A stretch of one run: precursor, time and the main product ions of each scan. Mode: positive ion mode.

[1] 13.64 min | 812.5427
{"mzs": [185.1642, 185.9132, 199.1693, 508.0170, 564.0795, 627.4659, 671.7417, 714.4742, 754.6514, 769.1842], "intensities": [19, 3, 6, 16, 4, 100, 5, 5, 8, 3]}

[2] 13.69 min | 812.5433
{"mzs": [184.0469, 185.1022, 186.1085, 522.6207, 523.4154, 627.6832, 649.5453, 671.5427, 714.5901, 769.3112], "intensities": [100, 61, 20, 7, 3, 7, 6, 3, 5, 39]}

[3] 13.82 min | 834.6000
{"mzs": [207.9716, 550.1849, 552.4960, 627.4611, 649.4653, 736.4836, 747.3086, 774.3463, 775.2632, 817.2020], "intensities": [59, 18, 16, 26, 87, 55, 100, 60, 88, 16]}

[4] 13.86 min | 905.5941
{"mzs": [349.2661, 577.5156, 603.5735, 604.4304, 605.4972, 606.6854, 627.7708, 631.6185, 869.7084, 887.6406], "intensities": [4, 36, 19, 25, 100, 4, 3, 35, 4, 32]}

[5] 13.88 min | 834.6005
{"mzs": [207.9849, 506.2220, 524.4691, 550.3489, 627.5549, 649.4910, 736.3416, 747.4399, 774.3495, 775.4673], "intensities": [58, 23, 20, 59, 27, 100, 14, 68, 80, 33]}

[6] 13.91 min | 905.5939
{"mzs": [577.4521, 578.7288, 579.5533, 603.5405, 604.5027, 605.4432, 631.5531, 886.9812, 887.6472, 888.7469], "intensities": [33, 4, 4, 35, 35, 100, 32, 4, 39, 3]}

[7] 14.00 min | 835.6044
{"mzs": [506.4622, 524.4227, 525.1046, 550.2888, 551.4112, 628.4305, 650.3503, 747.4084, 748.1340, 775.4113], "intensities": [85, 100, 47, 98, 69, 47, 77, 50, 70, 78]}

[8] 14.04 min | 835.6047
{"mzs": [506.3993, 524.3673, 550.4941, 551.3026, 649.3203, 650.4021, 737.6465, 748.2239, 775.4857, 776.1868], "intensities": [48, 100, 31, 29, 54, 57, 34, 69, 82, 33]}

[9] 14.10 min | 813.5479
{"mzs": [184.0618, 185.0349, 185.8881, 443.1902, 505.5843, 509.2929, 627.2297, 628.5079, 714.5522, 770.7190], "intensities": [100, 32, 9, 6, 3, 7, 11, 44, 6, 9]}

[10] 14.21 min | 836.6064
{"mzs": [487.1742, 551.3087, 552.3075, 649.8837, 651.7411, 677.1024, 680.2895, 749.3941, 776.3714, 777.3801], "intensities": [18, 12, 100, 13, 12, 20, 12, 79, 24, 87]}

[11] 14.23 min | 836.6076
{"mzs": [373.2489, 524.4876, 525.3165, 526.2933, 551.3807, 552.1629, 552.8864, 651.3173, 768.6884, 777.3408], "intensities": [23, 30, 86, 24, 93, 100, 24, 79, 51, 56]}

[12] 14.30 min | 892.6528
{"mzs": [526.4084, 608.6808, 636.5026, 772.7262, 807.5997, 810.5106, 832.2917, 832.9026, 834.5699, 874.3032], "intensities": [7, 6, 7, 9, 100, 17, 40, 16, 26, 13]}

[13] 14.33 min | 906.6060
{"mzs": [577.5521, 578.5310, 603.6005, 604.5005, 605.4256, 606.0652, 606.6188, 632.4214, 838.6123, 888.8242], "intensities": [33, 57, 31, 68, 70, 31, 85, 55, 70, 100]}

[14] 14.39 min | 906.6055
{"mzs": [355.0413, 465.6861, 576.2670, 578.6171, 579.5075, 604.3542, 605.6227, 606.5316, 632.6168, 838.3518], "intensities": [19, 33, 38, 100, 18, 27, 57, 55, 69, 27]}

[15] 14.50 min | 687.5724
{"mzs": [337.2780, 351.2049, 375.1818, 407.2839], "intensities": [23, 100, 5, 97]}

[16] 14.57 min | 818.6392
{"mzs": [635.4255, 677.4435, 759.3378, 759.8637], "intensities": [12, 36, 100, 9]}

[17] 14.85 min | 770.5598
{"mzs": [184.0926, 342.2700, 627.4347, 628.4442, 629.3956], "intensities": [3, 4, 11, 25, 100]}

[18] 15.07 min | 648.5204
{"mzs": [189.1119, 201.1299, 203.1143, 259.1933, 269.1805, 287.1662, 327.1790, 487.2838, 631.3009], "intensities": [3, 8, 7, 3, 22, 45, 100, 44, 32]}

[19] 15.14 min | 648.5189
{"mzs": [201.0776, 203.1436, 259.1873, 269.2160, 287.2054, 327.2256, 487.3050, 631.3293], "intensities": [7, 7, 3, 22, 41, 100, 45, 33]}

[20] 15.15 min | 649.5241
{"mzs": [213.1967, 269.1320, 287.2166, 288.0482, 327.2834, 328.2324, 488.4202, 576.5055, 593.0481, 632.5876], "intensities": [28, 76, 28, 24, 100, 71, 70, 28, 19, 18]}

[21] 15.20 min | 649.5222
{"mzs": [201.1229, 269.1737, 270.3214, 287.1995, 288.2559, 327.2082, 328.2141, 487.3532, 488.4377, 632.2708], "intensities": [9, 26, 17, 35, 47, 99, 100, 12, 70, 38]}

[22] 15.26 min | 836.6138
{"mzs": [526.4180, 532.5861, 550.4808, 552.3304, 570.2233, 652.4079, 653.6507, 775.3751, 776.3992, 777.4788], "intensities": [16, 11, 20, 10, 9, 10, 11, 16, 100, 29]}

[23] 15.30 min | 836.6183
{"mzs": [524.2705, 550.0391, 550.6664, 552.1699, 652.2471, 653.4591, 654.0128, 775.6104, 776.4102, 777.3903], "intensities": [8, 6, 5, 19, 10, 6, 7, 7, 100, 37]}

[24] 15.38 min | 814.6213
{"mzs": [184.0424, 185.0312, 186.1307, 508.4814, 528.3781, 529.3050, 530.2612], "intensities": [100, 30, 13, 3, 5, 6, 3]}

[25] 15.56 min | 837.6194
{"mzs": [506.1601, 524.2548, 525.2861, 552.2520, 553.4805, 653.3422, 654.5084, 776.3303, 777.3751, 778.4920], "intensities": [34, 64, 87, 67, 86, 38, 56, 36, 93, 100]}

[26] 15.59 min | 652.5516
{"mzs": [288.2463, 297.3370, 311.2515, 328.2096, 329.3917, 463.4602, 490.5051, 491.4522, 634.3600, 635.1047], "intensities": [41, 100, 66, 16, 18, 40, 36, 15, 41, 27]}

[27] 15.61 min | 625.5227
{"mzs": [245.1965, 263.1838, 264.2636, 327.1906, 328.2004, 463.3351, 464.3234, 607.4184, 608.3444], "intensities": [2, 6, 3, 49, 26, 93, 100, 4, 5]}

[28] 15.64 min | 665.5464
{"mzs": [311.2305, 352.2138, 353.1405, 385.1769, 408.2648, 409.3167, 552.3559, 553.3741, 608.3999, 609.2667], "intensities": [19, 48, 21, 16, 34, 32, 20, 25, 25, 100]}

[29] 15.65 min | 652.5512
{"mzs": [297.2952, 311.3467, 327.0658, 328.2116, 463.3943, 489.3972, 490.3026, 491.4103, 634.4858, 635.2879], "intensities": [67, 58, 47, 36, 88, 35, 100, 28, 30, 40]}

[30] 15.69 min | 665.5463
{"mzs": [351.1863, 352.0521, 353.3772, 385.3856, 408.2560, 409.2719, 552.2968, 553.3514, 608.1999, 609.2485], "intensities": [9, 14, 5, 10, 11, 16, 8, 16, 16, 100]}

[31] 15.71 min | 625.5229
{"mzs": [263.1644, 264.1313, 327.1945, 328.1909, 463.3008, 464.2917, 607.3730, 608.3456], "intensities": [6, 3, 54, 24, 100, 98, 4, 5]}

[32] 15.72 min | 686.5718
{"mzs": [267.2270, 313.3658, 338.4046, 339.3838, 340.2036, 341.3982, 429.0605, 429.8739, 431.0974, 669.4305], "intensities": [23, 37, 20, 55, 79, 73, 36, 55, 100, 94]}

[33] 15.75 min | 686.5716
{"mzs": [312.2000, 313.1861, 338.2293, 339.2632, 340.2478, 341.1440, 431.0060, 651.4550, 668.5032, 669.5359], "intensities": [25, 20, 18, 76, 100, 40, 23, 16, 28, 65]}

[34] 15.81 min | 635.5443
{"mzs": [183.2263, 227.1127, 313.1388, 314.3618, 327.3562, 328.1307, 340.3136, 543.3197, 577.4939, 618.5133], "intensities": [25, 38, 16, 36, 25, 15, 31, 29, 19, 100]}

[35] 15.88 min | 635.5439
{"mzs": [313.2712, 314.2151, 325.2943, 340.1315, 361.2593, 362.1814, 444.1785, 547.2703, 600.4390, 618.5081], "intensities": [24, 25, 4, 10, 4, 4, 5, 4, 25, 100]}

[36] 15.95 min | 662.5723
{"mzs": [287.1851, 331.3193, 341.2361, 351.2853, 383.1318, 407.2271, 501.4448, 617.2382, 627.2723, 645.6550], "intensities": [42, 8, 100, 19, 9, 9, 36, 44, 16, 64]}

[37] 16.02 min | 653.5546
{"mzs": [297.2180, 298.2800, 311.3315, 312.3549, 327.2706, 341.4214, 349.2132, 487.3030, 509.2930, 636.6817], "intensities": [6, 4, 9, 4, 20, 9, 20, 13, 100, 4]}

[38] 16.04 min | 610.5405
{"mzs": [281.1130, 311.1236, 313.2352, 337.2258, 339.1859, 354.9770, 370.9028, 575.4078, 592.7971, 593.4321], "intensities": [9, 35, 83, 56, 42, 99, 8, 100, 27, 46]}

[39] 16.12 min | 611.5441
{"mzs": [221.0544, 313.2847, 314.2555, 338.2935, 339.2325, 354.9317, 355.9626, 576.3992, 593.7527, 594.5465], "intensities": [9, 16, 26, 10, 7, 70, 100, 37, 17, 23]}

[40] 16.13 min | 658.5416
{"mzs": [193.2366, 313.1764, 318.0828, 370.2727, 385.4073, 500.5449, 514.3101, 556.3084, 595.4181, 641.4846], "intensities": [6, 100, 20, 3, 5, 11, 7, 7, 8, 26]}

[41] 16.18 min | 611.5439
{"mzs": [313.2156, 314.2951, 337.3380, 338.2477, 340.2745, 354.9661, 355.9651, 576.3979, 593.7033, 594.4095], "intensities": [52, 58, 26, 31, 23, 39, 46, 100, 21, 44]}

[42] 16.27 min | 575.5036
{"mzs": [135.0952, 149.1245, 237.1561, 245.1646, 263.1898, 265.1973, 313.2472, 319.2153, 339.2099, 501.3951], "intensities": [25, 22, 44, 33, 58, 49, 83, 100, 42, 30]}

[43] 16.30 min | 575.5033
{"mzs": [149.1120, 237.2580, 245.1863, 263.2181, 265.2086, 311.1918, 313.1987, 319.2001, 339.2203, 501.5391], "intensities": [25, 40, 32, 61, 50, 20, 86, 100, 53, 29]}

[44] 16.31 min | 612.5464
{"mzs": [313.1420, 314.1868, 327.2077, 338.2081, 339.3005, 356.9713, 451.3105, 577.4539, 594.6821, 595.3648], "intensities": [10, 10, 28, 7, 6, 12, 100, 24, 8, 25]}

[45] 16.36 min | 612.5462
{"mzs": [313.2555, 314.2531, 315.2033, 327.1783, 339.2469, 357.0901, 451.3227, 577.4069, 594.7328, 595.3888], "intensities": [9, 11, 11, 31, 8, 10, 100, 34, 8, 25]}

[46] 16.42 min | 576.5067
{"mzs": [135.1549, 149.1115, 237.1777, 245.2095, 263.1683, 265.2038, 313.1999, 319.2114, 320.2029, 339.2424], "intensities": [27, 28, 45, 36, 73, 52, 71, 100, 32, 44]}

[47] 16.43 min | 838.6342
{"mzs": [506.1934, 524.4856, 526.4605, 534.3997, 538.3727, 552.3253, 554.2332, 577.1979, 696.2713, 778.3349], "intensities": [25, 78, 60, 24, 46, 100, 43, 34, 20, 46]}

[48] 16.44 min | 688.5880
{"mzs": [342.0286, 343.0272, 344.1777, 344.9183, 429.0946, 430.0408, 430.9258, 431.9284, 433.0359, 671.4218], "intensities": [30, 40, 14, 13, 23, 22, 100, 49, 65, 14]}

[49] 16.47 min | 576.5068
{"mzs": [149.1427, 237.1627, 245.2176, 263.1793, 265.1931, 313.1949, 314.2441, 319.2040, 320.2049, 339.2691], "intensities": [27, 34, 39, 76, 42, 66, 29, 100, 37, 42]}

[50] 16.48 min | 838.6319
{"mzs": [506.3740, 524.2838, 526.4057, 534.0024, 534.5342, 552.4198, 554.5086, 653.3014, 655.5765, 778.3607], "intensities": [31, 73, 100, 27, 45, 93, 37, 23, 40, 68]}

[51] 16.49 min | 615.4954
{"mzs": [303.2724, 311.1819, 313.2020, 333.1713, 335.2542, 337.3609, 339.2376, 359.1631, 361.3218, 550.5078], "intensities": [31, 8, 16, 10, 17, 28, 12, 100, 19, 9]}

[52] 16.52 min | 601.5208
{"mzs": [263.1914, 265.1789, 319.1972, 328.2244, 339.2511, 439.3157, 440.3026, 509.3761, 527.4475, 545.4002], "intensities": [29, 36, 41, 25, 37, 39, 100, 22, 41, 33]}

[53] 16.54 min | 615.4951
{"mzs": [303.1330, 313.2249, 333.1648, 335.1653, 337.2410, 339.2903, 359.1405, 361.2545, 550.4882, 597.4607], "intensities": [21, 15, 7, 7, 17, 9, 100, 17, 8, 9]}

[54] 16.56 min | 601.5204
{"mzs": [263.1939, 265.2713, 319.1910, 327.2222, 328.2203, 339.2528, 439.3206, 440.3183, 527.4376, 545.4233], "intensities": [30, 30, 38, 21, 22, 31, 43, 100, 31, 32]}

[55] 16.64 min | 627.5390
{"mzs": [327.1653, 328.1821, 465.3121, 466.3182, 610.3555], "intensities": [15, 13, 38, 100, 11]}

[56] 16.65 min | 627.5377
{"mzs": [327.1723, 328.1891, 465.3432, 466.2970, 609.3669, 610.3006], "intensities": [21, 14, 61, 100, 5, 12]}

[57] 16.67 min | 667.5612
{"mzs": [311.2913, 312.3162, 329.2800, 339.3182, 359.2787, 361.2365, 381.1349, 385.3354, 569.3688, 649.3380], "intensities": [100, 17, 8, 6, 9, 6, 6, 23, 13, 26]}

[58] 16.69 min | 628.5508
{"mzs": [327.1894, 328.1798, 329.1637, 465.3553, 466.3647, 467.3613, 611.3557], "intensities": [10, 17, 11, 17, 66, 100, 20]}

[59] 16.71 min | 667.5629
{"mzs": [293.7163, 311.2857, 312.3407, 354.1451, 359.3427, 361.3811, 363.2418, 385.1326, 387.3802, 649.7406], "intensities": [12, 100, 33, 4, 12, 8, 7, 26, 12, 9]}

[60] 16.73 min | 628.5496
{"mzs": [327.1628, 328.1769, 329.1927, 465.3463, 466.3146, 467.3338, 610.3846, 611.3557], "intensities": [14, 19, 7, 30, 100, 57, 10, 9]}

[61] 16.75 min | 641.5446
{"mzs": [303.1614, 305.3408, 313.2796, 329.1879, 337.2036, 339.2195, 359.1830, 361.1364, 363.2846, 385.2621], "intensities": [34, 6, 6, 6, 16, 28, 100, 37, 4, 15]}

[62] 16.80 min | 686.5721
{"mzs": [313.1870, 339.2136, 341.0898, 342.9452, 357.0031, 428.9867, 429.9898, 430.9412, 651.4006, 669.4348], "intensities": [12, 94, 33, 24, 13, 43, 33, 100, 12, 61]}

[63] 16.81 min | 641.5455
{"mzs": [303.2004, 305.2308, 311.2343, 313.3186, 329.2759, 337.3339, 339.3025, 359.2660, 361.2681, 385.2807], "intensities": [31, 10, 2, 3, 4, 20, 25, 100, 34, 19]}

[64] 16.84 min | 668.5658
{"mzs": [265.3219, 306.3511, 312.3623, 313.2714, 330.4034, 338.0909, 361.0909, 388.3999, 577.6876, 650.6844], "intensities": [11, 26, 100, 18, 39, 8, 7, 14, 15, 16]}

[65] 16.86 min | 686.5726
{"mzs": [313.2082, 339.1872, 341.1320, 342.9449, 387.1899, 428.9480, 429.9537, 430.9359, 651.5514, 669.4206], "intensities": [12, 100, 38, 15, 10, 31, 28, 69, 12, 57]}

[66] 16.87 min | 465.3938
{"mzs": [109.1349, 121.1282, 127.0530, 135.1297, 149.1521, 201.1161, 247.2119, 265.1935, 321.1667, 391.3008], "intensities": [11, 12, 29, 18, 12, 7, 26, 100, 10, 7]}

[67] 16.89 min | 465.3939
{"mzs": [109.1476, 121.1057, 127.0714, 135.0966, 149.1229, 201.1104, 247.1849, 265.2132, 321.2205, 391.2396], "intensities": [10, 15, 28, 20, 10, 6, 26, 100, 11, 8]}

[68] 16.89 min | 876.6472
{"mzs": [550.4130, 566.4026, 575.4827, 576.5407, 577.4330, 602.4393, 603.4475, 693.6034, 858.7195, 859.5391], "intensities": [15, 14, 6, 15, 100, 14, 54, 4, 18, 26]}

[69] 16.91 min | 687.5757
{"mzs": [340.9759, 341.9812, 342.9734, 343.9576, 355.9922, 358.0273, 428.9263, 429.9425, 430.9422, 431.9247], "intensities": [22, 28, 38, 20, 19, 17, 34, 68, 89, 100]}

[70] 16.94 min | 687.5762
{"mzs": [340.9756, 341.9305, 342.9256, 343.9272, 356.9806, 358.1173, 428.9065, 429.9742, 430.9737, 431.9414], "intensities": [15, 20, 26, 25, 14, 10, 17, 53, 70, 100]}

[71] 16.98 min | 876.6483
{"mzs": [550.2723, 575.4012, 576.4355, 577.3796, 601.5414, 602.4738, 603.4626, 604.4843, 858.5308, 859.6392], "intensities": [19, 28, 31, 100, 25, 53, 46, 11, 33, 24]}

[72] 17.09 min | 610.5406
{"mzs": [262.2751, 313.3636, 327.3734, 328.2876, 355.1666, 465.4326, 466.4583], "intensities": [7, 2, 50, 38, 10, 50, 100]}

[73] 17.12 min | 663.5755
{"mzs": [313.3206, 351.1956, 389.3500, 407.3442, 550.8199, 551.3481, 607.1461, 628.7261, 646.9093], "intensities": [4, 7, 4, 4, 10, 13, 100, 3, 3]}

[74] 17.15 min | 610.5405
{"mzs": [221.0368, 281.0981, 313.0001, 327.3627, 328.2842, 337.3892, 355.0455, 466.2812, 575.3968, 592.6238], "intensities": [6, 17, 11, 13, 8, 10, 100, 16, 12, 13]}

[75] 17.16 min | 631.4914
{"mzs": [327.1874, 349.1543, 465.3033, 468.3943, 469.3186, 487.2976], "intensities": [5, 16, 29, 2, 2, 100]}

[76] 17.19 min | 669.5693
{"mzs": [293.2261, 295.2945, 311.1855, 312.2992, 313.2224, 339.3211, 341.2933, 385.2084, 387.3675, 651.4181], "intensities": [32, 13, 100, 10, 34, 34, 99, 40, 12, 67]}

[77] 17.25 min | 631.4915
{"mzs": [327.1978, 349.1776, 465.2998, 487.3040], "intensities": [5, 18, 28, 100]}

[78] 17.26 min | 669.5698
{"mzs": [227.2102, 293.2087, 311.2939, 313.2596, 339.2329, 341.2107, 385.3638, 387.3672, 651.2242, 651.7478], "intensities": [15, 40, 85, 15, 18, 100, 29, 18, 40, 25]}

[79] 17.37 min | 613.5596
{"mzs": [313.3260, 314.3154, 339.3132, 340.3438, 356.0365, 357.0665, 357.8343, 578.3901, 595.5601, 596.3646], "intensities": [26, 58, 54, 21, 40, 84, 18, 100, 31, 22]}

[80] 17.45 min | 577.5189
{"mzs": [135.1363, 149.1264, 163.0537, 165.1766, 239.0550, 247.1670, 265.1751, 313.1646, 321.2405, 503.4280], "intensities": [11, 9, 5, 10, 25, 31, 100, 30, 14, 11]}

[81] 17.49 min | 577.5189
{"mzs": [135.1169, 137.1561, 149.1165, 151.1124, 239.0780, 247.2058, 265.1839, 313.2250, 321.2095, 503.3774], "intensities": [9, 7, 8, 6, 28, 33, 100, 27, 15, 12]}

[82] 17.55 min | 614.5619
{"mzs": [313.2284, 314.2925, 327.1470, 340.1954, 341.2621, 439.2737, 453.3020, 578.4902, 579.5691, 597.3230], "intensities": [12, 12, 24, 9, 22, 19, 100, 14, 20, 21]}

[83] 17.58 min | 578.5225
{"mzs": [135.1166, 149.1489, 239.0800, 247.2023, 248.1996, 265.2052, 266.1792, 313.2249, 314.2350, 321.2009], "intensities": [13, 14, 30, 28, 10, 100, 40, 31, 16, 14]}

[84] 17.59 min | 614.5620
{"mzs": [314.1955, 315.2237, 327.1734, 340.1941, 341.3387, 439.2928, 453.2827, 579.4630, 596.5537, 597.3555], "intensities": [12, 9, 21, 10, 16, 16, 100, 25, 9, 22]}

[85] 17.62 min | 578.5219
{"mzs": [135.1118, 149.1448, 239.0584, 247.1991, 265.1837, 266.1874, 313.1976, 314.2552, 321.1852, 503.4088], "intensities": [13, 11, 31, 28, 100, 30, 24, 10, 12, 10]}

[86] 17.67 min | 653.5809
{"mzs": [297.2975, 313.3200, 323.2800, 339.3424, 367.3105, 371.3673, 464.4030, 492.3491, 561.5090, 579.5502], "intensities": [57, 99, 38, 67, 69, 46, 55, 100, 34, 34]}

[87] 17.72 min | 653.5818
{"mzs": [297.2822, 313.1772, 341.3850, 355.2583, 356.2472, 367.2452, 464.3420, 492.4383, 561.6910, 579.5536], "intensities": [50, 100, 44, 43, 32, 43, 41, 47, 42, 35]}

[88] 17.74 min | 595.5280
{"mzs": [239.1921, 247.2089, 257.1826, 265.1512, 283.1637, 313.1429, 338.7155, 339.3303, 577.4320], "intensities": [17, 11, 19, 18, 8, 84, 3, 74, 100]}

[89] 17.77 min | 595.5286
{"mzs": [239.0449, 247.2806, 257.2798, 265.3293, 283.0189, 313.2047, 321.1386, 339.2224, 577.4149], "intensities": [15, 8, 20, 13, 15, 66, 3, 72, 100]}

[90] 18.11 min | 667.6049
{"mzs": [187.2163, 327.2672, 329.3073, 341.4043, 383.3019, 425.2245, 464.5454, 632.3727], "intensities": [3, 29, 6, 16, 100, 3, 3, 4]}

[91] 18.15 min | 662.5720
{"mzs": [273.1819, 335.3979, 351.3078, 353.3793, 354.4085, 565.4497, 583.4564, 584.6082, 602.6359, 645.0184], "intensities": [39, 41, 23, 100, 53, 53, 65, 33, 71, 61]}

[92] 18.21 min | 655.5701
{"mzs": [327.1871, 328.1616, 355.2075, 356.2202, 465.3291, 466.3468, 493.3924, 494.3495, 638.3015], "intensities": [5, 2, 26, 24, 28, 81, 23, 100, 22]}

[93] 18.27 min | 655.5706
{"mzs": [327.1344, 328.2935, 355.2194, 356.2232, 465.3900, 466.3409, 493.3887, 494.3512, 638.2782], "intensities": [4, 3, 25, 27, 40, 87, 38, 100, 22]}

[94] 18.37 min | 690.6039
{"mzs": [184.1438, 285.3243, 339.2480, 357.3606, 364.4003, 421.0424, 434.2244, 436.4193, 655.5881, 673.5611], "intensities": [5, 5, 23, 9, 6, 6, 8, 6, 43, 100]}

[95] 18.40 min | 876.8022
{"mzs": [575.4189, 576.6633, 577.4262, 579.5222, 602.4952, 603.4410, 841.7681, 859.5500], "intensities": [2, 5, 100, 3, 3, 63, 2, 27]}

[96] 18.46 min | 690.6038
{"mzs": [267.2841, 285.1357, 339.2684, 340.4130, 341.2640, 369.0423, 388.3529, 571.7695, 655.4788, 673.5357], "intensities": [15, 7, 26, 6, 13, 10, 16, 8, 22, 100]}

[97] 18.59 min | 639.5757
{"mzs": [311.3536, 327.1215, 339.1998, 383.3707, 461.7833, 501.2328, 502.5894, 603.6356, 604.7664, 621.5293], "intensities": [28, 29, 54, 49, 20, 25, 20, 30, 46, 100]}

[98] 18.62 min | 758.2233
{"mzs": [248.9485, 265.0166, 281.0120, 340.9461, 354.9879, 414.9684, 428.9505, 502.8527, 596.4435, 740.5030], "intensities": [5, 6, 100, 19, 8, 8, 30, 41, 5, 13]}

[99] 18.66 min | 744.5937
{"mzs": [197.1347, 423.2791, 461.3541, 487.3199, 488.3146, 583.5338, 599.4974, 603.4894, 726.6128, 727.5620], "intensities": [23, 29, 21, 60, 19, 22, 32, 62, 25, 100]}

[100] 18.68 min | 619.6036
{"mzs": [264.1566, 265.3231, 281.2604, 313.2579, 335.2819, 341.3207, 363.2177, 527.4058, 545.5016, 601.4783], "intensities": [23, 28, 14, 22, 23, 21, 52, 21, 19, 100]}

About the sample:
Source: Mus musculus
Mass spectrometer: LTQ-FT Thermo Scientific
Material: hepatocyte lipid droplets
Treatment: fed high-fat diet
Method: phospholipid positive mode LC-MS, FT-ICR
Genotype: wild type
Dataset: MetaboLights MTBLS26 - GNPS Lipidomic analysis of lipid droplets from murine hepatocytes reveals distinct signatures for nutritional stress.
